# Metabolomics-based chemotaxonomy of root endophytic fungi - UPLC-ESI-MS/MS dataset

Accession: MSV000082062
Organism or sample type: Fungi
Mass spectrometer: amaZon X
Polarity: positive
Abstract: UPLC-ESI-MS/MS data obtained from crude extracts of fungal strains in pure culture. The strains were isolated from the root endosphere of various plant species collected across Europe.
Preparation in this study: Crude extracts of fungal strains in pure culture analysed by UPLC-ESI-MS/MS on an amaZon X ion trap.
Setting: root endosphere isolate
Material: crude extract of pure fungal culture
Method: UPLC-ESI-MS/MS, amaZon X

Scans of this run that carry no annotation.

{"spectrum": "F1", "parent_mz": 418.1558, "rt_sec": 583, "mz": [400.2251, 382.2170, 265.2107, 401.1827, 291.1630, 184.1062, 383.2521, 217.1692, 398.2302, 199.1527, 266.1923, 344.1959, 276.1622, 273.1865], "intensity": [1000, 350, 309, 234, 221, 152, 85, 77, 71, 52, 49, 48, 39, 34]}

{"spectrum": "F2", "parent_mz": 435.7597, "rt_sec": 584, "mz": [416.1938, 417.1835, 398.2026, 388.2070, 418.2631, 342.1884, 389.1941, 370.2269, 399.2032, 315.2286, 419.2303, 390.1711, 400.2743, 331.1737], "intensity": [1000, 250, 244, 226, 149, 140, 103, 88, 66, 57, 50, 47, 40, 36]}

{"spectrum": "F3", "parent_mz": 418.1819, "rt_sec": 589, "mz": [400.1868, 398.2086, 401.2058, 382.2104, 265.2172, 291.2032, 184.1113, 380.1850, 383.2111, 399.1906, 370.2079, 266.1758, 354.2112, 338.2264], "intensity": [1000, 427, 323, 296, 277, 226, 186, 123, 121, 107, 93, 61, 58, 53]}

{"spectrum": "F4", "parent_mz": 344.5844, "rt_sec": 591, "mz": [300.2944, 325.0786, 244.9207, 316.9743, 297.1227, 307.0352, 326.1361, 327.0790, 261.0494, 227.8657, 204.1468, 311.0587, 298.3246, 300.7078], "intensity": [1000, 610, 577, 225, 186, 166, 148, 128, 107, 99, 82, 81, 79, 76]}

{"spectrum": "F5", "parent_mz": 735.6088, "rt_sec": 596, "mz": [717.2625, 718.2174, 699.2409, 700.2278, 673.2664, 719.1623, 674.2224, 681.2058, 701.2181, 682.2090, 655.2990], "intensity": [1000, 464, 421, 237, 119, 63, 62, 46, 38, 34, 25]}

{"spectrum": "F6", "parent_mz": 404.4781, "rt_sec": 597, "mz": [386.1927, 368.1738, 387.1819, 340.2141, 358.2122, 229.1672, 184.1069, 369.1762, 172.0672, 258.1729, 341.2101, 187.2224, 388.2231, 276.1631], "intensity": [1000, 328, 230, 186, 90, 64, 61, 60, 47, 47, 40, 24, 23, 23]}

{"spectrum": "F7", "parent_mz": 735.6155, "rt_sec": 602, "mz": [717.2463, 699.2228, 718.1976, 700.2037, 673.1851, 719.1901, 716.2333, 715.2665, 674.2816, 682.1881, 701.2405, 681.1687], "intensity": [1000, 445, 434, 181, 107, 76, 75, 64, 50, 42, 42, 32]}

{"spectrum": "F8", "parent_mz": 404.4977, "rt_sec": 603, "mz": [386.1800, 368.1637, 387.1786, 340.1884, 184.1782, 358.2036, 369.1945, 229.1793, 258.1151, 284.3145, 360.2626, 341.2023, 187.1010, 342.2610], "intensity": [1000, 459, 233, 230, 110, 107, 104, 98, 82, 56, 52, 48, 46, 44]}

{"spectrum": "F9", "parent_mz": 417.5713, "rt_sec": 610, "mz": [400.2146, 382.2030, 401.2179, 398.1894, 265.2252, 383.1946, 184.1343, 291.1300, 354.2336, 380.1922, 217.1869, 399.2092, 255.1716, 273.1477], "intensity": [1000, 408, 184, 119, 118, 110, 109, 88, 77, 63, 61, 59, 58, 46]}

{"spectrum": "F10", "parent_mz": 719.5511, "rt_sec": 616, "mz": [701.1983, 702.1835, 683.1765, 684.1743, 665.2098, 703.1529, 647.1533, 666.1879, 601.0790, 655.1969, 648.1853, 691.1957, 615.0788, 629.2371], "intensity": [1000, 388, 331, 134, 125, 121, 74, 72, 49, 39, 39, 38, 38, 31]}

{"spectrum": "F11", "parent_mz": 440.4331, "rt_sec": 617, "mz": [287.1580, 412.2151, 288.1983, 413.2153, 422.0787, 289.1932, 414.1558], "intensity": [1000, 312, 194, 75, 39, 26, 20]}

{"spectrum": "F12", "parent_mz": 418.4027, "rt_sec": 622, "mz": [400.2049, 382.2223, 401.2032, 265.2041, 184.1100, 291.1893, 398.1859, 354.2349, 383.2007, 372.2713, 217.1560, 273.1899, 380.2271, 399.2006], "intensity": [1000, 341, 283, 256, 189, 163, 128, 98, 91, 55, 53, 53, 52, 51]}
